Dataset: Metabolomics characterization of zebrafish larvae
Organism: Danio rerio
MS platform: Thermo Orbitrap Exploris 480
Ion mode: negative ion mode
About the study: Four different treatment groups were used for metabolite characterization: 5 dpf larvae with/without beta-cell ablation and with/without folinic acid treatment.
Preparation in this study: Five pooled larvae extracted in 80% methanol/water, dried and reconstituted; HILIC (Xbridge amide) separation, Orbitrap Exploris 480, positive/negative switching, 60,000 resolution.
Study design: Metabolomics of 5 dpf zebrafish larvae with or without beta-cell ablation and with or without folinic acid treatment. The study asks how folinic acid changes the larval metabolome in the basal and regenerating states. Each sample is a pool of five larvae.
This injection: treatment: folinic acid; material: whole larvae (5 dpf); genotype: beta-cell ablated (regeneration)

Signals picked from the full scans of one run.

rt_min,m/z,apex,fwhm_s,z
7.31,238.964,2.6e5,3,-
7.31,481.014,2.6e5,3,-
7.31,347.040,2.4e5,3,-
7.31,268.983,2.2e5,3,-
7.31,268.974,2.2e5,5,-
7.31,320.093,2.2e5,5,-
7.31,272.089,2.0e5,3,-
7.31,267.962,1.9e5,3,-
7.31,283.104,1.8e5,9,-
7.31,272.018,1.8e5,3,-
7.31,217.030,1.8e5,4,-
7.31,254.959,1.6e5,3,-
7.31,301.091,1.5e5,3,-
7.31,266.005,1.5e5,3,-
7.31,232.011,1.3e5,5,-
7.31,284.111,1.2e5,6,-
7.31,376.164,1.1e5,5,-
7.31,358.988,1.1e5,3,-
7.31,412.041,1.1e5,4,-
7.31,366.044,1.1e5,5,-
7.32,336.131,6.4e5,4,2
7.32,193.035,5.9e5,4,-
7.32,249.033,5.7e5,5,-
7.32,326.989,5.1e5,5,-
7.32,285.973,5.0e5,9,-
7.32,215.033,4.2e5,5,-
7.32,154.064,4.2e5,5,-
7.32,120.981,4.1e5,6,-
7.32,211.026,3.6e5,5,-
7.32,285.069,3.4e5,4,-
7.32,491.055,3.4e5,3,-
7.32,730.077,3.1e5,5,-
7.32,509.066,2.8e5,5,-
7.32,324.094,2.6e5,5,-
7.32,233.025,2.5e5,3,-
7.32,316.091,2.4e5,4,-
7.32,632.100,2.3e5,3,-
7.32,628.114,2.3e5,3,-
7.32,529.135,2.3e5,3,-
7.32,186.992,2.1e5,10,-
7.32,517.112,2.1e5,3,-
7.32,285.058,2.0e5,6,-
7.32,490.095,1.8e5,5,-
7.32,357.082,1.8e5,4,-
7.32,267.953,1.5e5,4,-
7.32,198.918,1.4e5,3,-
7.32,254.950,1.3e5,8,-
7.32,83.025,1.0e5,70,-
7.34,289.995,3.8e5,7,-
7.34,196.062,1.9e5,3,-
7.34,382.140,1.9e5,4,-
7.35,231.082,6.4e5,7,-
7.35,326.109,2.0e5,4,-
7.35,714.994,1.9e5,3,-
7.35,93.021,1.8e5,7,-
7.36,282.050,5.6e5,6,-
7.36,118.041,3.9e5,7,-
7.36,87.009,3.2e5,15,-
7.36,390.092,2.8e5,5,-
7.37,245.097,5.0e5,7,-
7.37,807.101,4.0e5,3,-
7.37,105.038,3.9e5,6,-
7.37,74.024,3.6e5,7,-
7.37,149.055,3.1e5,7,-
7.37,123.048,3.0e5,7,-
7.37,324.117,3.0e5,5,-
7.37,75.534,2.8e5,5,-
7.37,131.035,2.5e5,6,-
7.37,149.046,2.5e5,7,-
7.37,184.073,2.4e5,7,-
7.37,284.041,2.3e5,6,-
7.37,176.926,2.2e5,8,-
7.37,298.122,1.9e5,5,-
7.37,226.057,1.5e5,7,-
7.38,709.125,5.3e5,4,-
7.38,523.999,4.8e5,3,-
7.38,402.098,4.6e5,3,-
7.38,581.089,4.6e5,6,-
7.38,610.144,4.1e5,3,-
7.38,475.143,4.1e5,4,-
7.38,167.066,4.1e5,7,-
7.38,604.274,4.0e5,2,-
7.38,382.101,3.9e5,3,-
7.38,238.128,3.8e5,5,-
7.38,511.164,3.6e5,3,-
7.38,286.129,3.3e5,5,-
7.38,97.959,2.8e5,4,-
7.38,289.986,2.6e5,5,-
7.39,257.142,2.2e5,10,-
7.40,669.206,5.8e5,4,2
7.40,429.163,5.7e5,3,-
7.40,367.086,5.0e5,4,-
7.40,360.141,4.5e5,5,-
7.40,196.923,4.5e5,5,-
7.40,554.619,3.9e5,4,-
7.40,241.012,3.7e5,4,-
7.40,400.652,3.4e5,4,-
7.40,397.102,3.2e5,5,-
7.40,440.038,3.0e5,7,-
7.40,618.713,2.2e5,5,-
7.40,642.092,1.5e5,66,-
7.40,226.178,1.4e5,5,-
7.41,596.067,5.8e5,3,-
7.41,197.102,3.9e5,5,-
7.41,287.129,3.5e5,3,-
7.41,668.705,3.1e5,3,-
7.41,694.042,3.0e5,4,-
7.41,348.105,2.9e5,4,-
7.41,549.109,1.4e5,4,-
7.42,137.041,6.5e5,4,-
7.42,283.069,6.4e5,4,-
7.42,402.995,6.3e5,5,-
7.42,178.940,3.8e5,9,-
7.42,247.094,3.8e5,3,-
7.42,142.975,3.8e5,7,-
7.42,294.928,3.4e5,4,-
7.42,432.043,3.2e5,3,-
7.42,294.041,2.9e5,3,-
7.42,209.030,2.8e5,9,-
7.42,383.147,2.4e5,3,-
7.42,351.091,2.3e5,3,-
7.42,333.062,2.2e5,4,-
7.42,330.880,2.1e5,4,-
7.42,562.164,1.8e5,3,-
7.42,375.116,1.6e5,3,-
7.42,296.056,1.5e5,3,-
7.42,115.004,1.3e5,11,-
7.42,99.009,1.2e5,4,-
7.42,95.025,9.8e4,12,-
7.42,275.017,9.3e4,3,-
7.44,88.040,5.4e5,8,-
7.44,246.073,5.2e5,4,-
7.44,770.118,4.4e5,4,-
7.44,216.928,4.3e5,7,-
7.44,186.965,4.1e5,4,-
7.44,414.034,3.8e5,4,-
7.44,787.126,3.7e5,4,-
7.44,387.011,3.3e5,3,-
7.44,334.880,3.2e5,7,-
7.44,368.584,3.1e5,3,-
7.44,274.105,2.9e5,4,-
7.44,413.043,2.8e5,3,-
7.44,377.070,2.7e5,3,-
7.44,196.976,2.6e5,3,-
7.44,232.902,2.5e5,7,-
7.44,254.123,2.3e5,4,-
7.44,413.016,2.3e5,4,-
7.44,338.989,1.9e5,8,-
7.44,449.669,1.8e5,3,-
7.44,362.050,1.6e5,3,-
7.44,205.989,1.5e5,4,-
7.44,318.130,1.4e5,3,-
7.44,267.962,1.4e5,3,-
7.44,361.100,1.2e5,3,-
7.45,227.104,5.0e5,5,-
7.45,560.089,4.9e5,4,-
7.45,689.148,4.9e5,4,-
7.45,540.054,4.8e5,4,-
7.45,196.895,4.6e5,9,-
7.45,314.905,4.1e5,5,-
7.45,318.143,3.8e5,3,-
7.45,264.039,3.2e5,5,-
7.45,184.002,2.9e5,3,-
7.45,344.006,2.8e5,3,-
7.45,314.893,2.6e5,3,-
7.45,178.973,2.4e5,10,-
7.45,236.903,2.4e5,5,-
7.45,319.044,2.2e5,4,-
7.45,559.086,2.1e5,4,-
7.45,382.114,1.9e5,5,-
7.45,521.139,1.5e5,6,-
7.45,272.110,1.4e5,4,-
7.45,313.995,1.0e5,4,-
7.45,260.000,9.5e4,7,-
7.46,412.869,4.4e5,3,-
7.46,219.023,4.0e5,5,-
7.46,260.089,3.9e5,4,-
7.46,442.017,2.8e5,5,-
7.46,603.965,2.4e5,4,-
7.46,276.937,2.0e5,4,-
7.46,358.066,1.7e5,5,-
7.46,505.012,1.6e5,3,-
7.46,199.001,1.2e5,5,-
7.46,480.092,1.1e5,4,-
7.46,201.040,9.0e4,7,-
7.47,108.013,5.2e5,5,-
7.47,285.049,4.9e5,4,-
7.47,361.452,3.4e5,5,2
7.47,191.067,3.2e5,3,-
7.47,625.934,3.2e5,4,1
7.47,238.981,3.1e5,5,-
7.47,520.005,2.9e5,6,-
7.47,240.107,2.1e5,3,-
7.47,254.959,1.7e5,8,-
7.47,175.947,1.6e5,9,-
7.47,723.912,1.5e5,3,-
7.47,178.960,1.4e5,3,-
7.47,445.098,1.3e5,4,-
7.47,457.036,1.2e5,5,-
7.47,207.015,1.0e5,7,-
